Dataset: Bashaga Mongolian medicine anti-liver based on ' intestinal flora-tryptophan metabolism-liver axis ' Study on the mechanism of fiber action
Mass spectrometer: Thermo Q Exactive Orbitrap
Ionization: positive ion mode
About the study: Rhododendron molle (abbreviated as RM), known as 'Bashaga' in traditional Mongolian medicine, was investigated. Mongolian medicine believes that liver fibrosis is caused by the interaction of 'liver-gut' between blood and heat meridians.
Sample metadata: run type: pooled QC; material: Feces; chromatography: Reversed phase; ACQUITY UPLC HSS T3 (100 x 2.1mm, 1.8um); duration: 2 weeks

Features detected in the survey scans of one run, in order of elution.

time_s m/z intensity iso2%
221 653.3076 8.3e5 -
221 421.3070 7.6e5 -
221 331.2272 7.3e5 -
221 471.3107 6.2e5 -
221 315.1960 5.7e5 -
221 376.2122 4.9e5 -
221 225.0761 4.8e5 -
221 459.3110 4.7e5 -
221 263.1284 4.0e5 -
221 424.1969 4.0e5 -
221 469.2939 3.5e5 -
221 271.2061 3.1e5 -
221 357.2638 3.1e5 -
221 201.1278 2.9e5 -
221 161.0601 2.5e5 -
221 107.0498 2.3e5 -
223 327.2170 1.6e6 -
223 517.3291 1.4e6 -
223 251.2010 1.3e6 -
223 429.3002 1.2e6 -
223 333.2065 1.2e6 -
223 269.2116 1.1e6 -
223 359.2699 1.1e6 -
223 419.2915 1.0e6 -
223 321.2429 1.0e6 -
223 445.2954 8.2e5 -
223 323.2585 8.0e5 -
223 211.0969 7.2e5 -
223 467.2764 7.2e5 -
223 323.1854 6.7e5 -
223 326.1963 5.6e5 -
223 325.2741 5.6e5 -
223 405.1913 5.1e5 -
223 430.2261 5.1e5 -
223 175.1485 5.1e5 -
223 457.2955 5.0e5 -
223 421.2587 4.8e5 -
223 441.3001 4.6e5 -
223 287.2011 4.5e5 -
223 455.2791 4.0e5 -
223 341.2693 3.9e5 -
223 305.1754 3.9e5 -
223 465.3219 3.9e5 -
223 433.2207 3.8e5 -
223 297.2219 3.6e5 -
223 268.1548 3.5e5 -
223 393.2270 3.4e5 -
223 401.2694 3.4e5 -
223 505.3159 3.3e5 -
223 563.3559 3.3e5 -
223 375.2169 3.1e5 -
223 487.3427 3.0e5 -
223 114.0739 2.8e5 -
223 565.3717 2.8e5 -
223 491.3012 2.7e5 -
226 137.0600 1.9e6 -
226 432.2421 1.6e6 -
226 345.1702 1.5e6 -
226 480.3179 1.4e6 -
226 163.0757 1.4e6 -
226 335.2222 1.1e6 -
226 541.3495 1.0e6 -
226 403.3538 9.7e5 -
226 602.2232 9.2e5 -
226 353.2327 8.8e5 -
226 635.3079 8.3e5 -
226 411.2366 8.2e5 -
226 339.2534 7.3e5 -
226 363.1802 6.5e5 -
226 369.2427 6.3e5 -
226 399.1433 6.1e5 -
226 397.2571 6.1e5 -
226 385.2380 5.9e5 -
226 221.1177 5.8e5 -
226 181.0863 5.7e5 -
226 457.3313 5.6e5 -
226 321.1696 5.2e5 -
226 303.2323 5.2e5 -
226 305.2478 5.1e5 -
226 607.3130 4.8e5 -
226 249.1852 4.6e5 -
226 461.2891 4.5e5 -
226 363.3110 4.3e5 -
226 345.3005 4.2e5 -
226 109.1018 4.2e5 -
226 391.2106 4.2e5 -
226 567.1868 4.0e5 -
226 433.3321 4.0e5 -
226 475.3056 3.6e5 -
226 343.1184 3.4e5 -
226 209.0812 3.4e5 -
226 277.1803 3.1e5 -
226 261.1854 3.1e5 -
226 456.2600 2.9e5 -
228 405.2642 1.8e6 -
228 387.2534 1.6e6 -
228 290.2693 1.1e6 -
228 239.1281 1.0e6 -
228 255.0655 8.9e5 -
228 351.2321 7.2e5 -
228 346.1647 6.5e5 -
228 267.1958 5.5e5 -
228 475.3422 3.3e5 -
228 155.1070 3.2e5 -
228 295.1909 2.8e5 -
230 252.1234 7.7e5 -
232 327.2320 2.1e6 -
232 139.1120 7.0e5 -
232 427.3210 4.9e5 -
232 111.5413 3.0e5 -
234 365.3165 2.1e6 -
234 190.0502 1.1e6 -
234 609.3281 8.4e5 -
234 440.1942 7.1e5 -
234 359.2583 6.4e5 -
234 257.1749 6.0e5 -
234 412.3059 5.0e5 -
234 341.2478 4.1e5 -
234 409.3099 4.0e5 -
234 125.9645 2.6e5 -
234 208.0607 2.1e5 -
234 114.9675 2.0e5 -
234 231.1749 1.7e5 -
234 141.0912 1.7e5 -
236 109.0229 1.6e6 -
236 110.5222 1.4e6 -
236 122.5474 1.4e6 -
236 281.1383 5.2e5 -
236 212.1281 2.7e5 -
236 183.9889 2.6e5 -
239 305.1860 1.5e6 -
239 102.5360 8.4e5 -
239 269.2112 8.3e5 -
239 306.1898 7.6e5 -
239 373.3060 7.0e5 -
239 128.1430 6.6e5 -
239 347.2222 6.2e5 -
239 293.1860 5.2e5 -
239 313.2371 4.7e5 -
239 112.5201 1.7e5 -
241 369.2255 2.1e6 -
241 277.2163 1.9e6 -
241 363.2531 1.9e6 -
241 613.3598 1.7e6 -
241 473.3265 1.7e6 -
241 407.2792 1.6e6 -
241 403.2481 1.4e6 -
241 455.3156 1.2e6 -
241 251.2006 1.1e6 -
241 401.1619 1.1e6 -
241 249.1124 9.4e5 -
241 384.2380 9.0e5 -
241 414.3216 8.8e5 -
241 401.2681 7.2e5 -
241 148.1335 6.6e5 -
241 359.2219 6.4e5 -
241 417.2637 6.2e5 -
241 393.3116 6.1e5 -
241 461.3266 5.7e5 -
241 471.3473 5.4e5 -
241 307.2632 5.3e5 -
241 299.2371 4.9e5 -
241 617.2484 4.7e5 -
241 447.2731 4.1e5 -
241 257.1903 4.0e5 -
241 445.3312 4.0e5 -
241 414.2314 3.8e5 -
241 435.2737 3.7e5 -
241 446.2984 3.6e5 -
241 369.2637 3.6e5 -
241 367.2484 3.5e5 -
241 417.2255 3.4e5 -
241 505.3532 3.3e5 -
241 432.3202 3.0e5 -
241 179.1434 2.3e5 -
243 123.0797 1.7e6 -
245 329.1838 2.0e6 -
245 277.1436 8.1e5 -
245 466.2337 1.9e5 -
245 411.3262 1.8e5 -
247 190.0865 2.1e6 -
247 130.0654 2.0e6 -
247 195.1384 8.3e5 -
247 135.1171 5.5e5 -
247 219.1021 2.6e5 -
249 367.3324 1.8e6 -
249 246.0586 1.6e6 -
249 214.2533 1.1e6 -
249 439.3577 8.2e5 -
249 441.3367 7.8e5 -
249 150.0917 5.4e5 -
249 423.3259 4.9e5 -
249 384.2600 4.9e5 -
249 457.3681 4.1e5 -
249 421.3467 3.4e5 -
249 472.3496 3.3e5 -
249 361.2379 3.0e5 -
249 407.2061 2.6e5 -
249 399.2530 2.2e5 -
249 409.2739 2.1e5 -
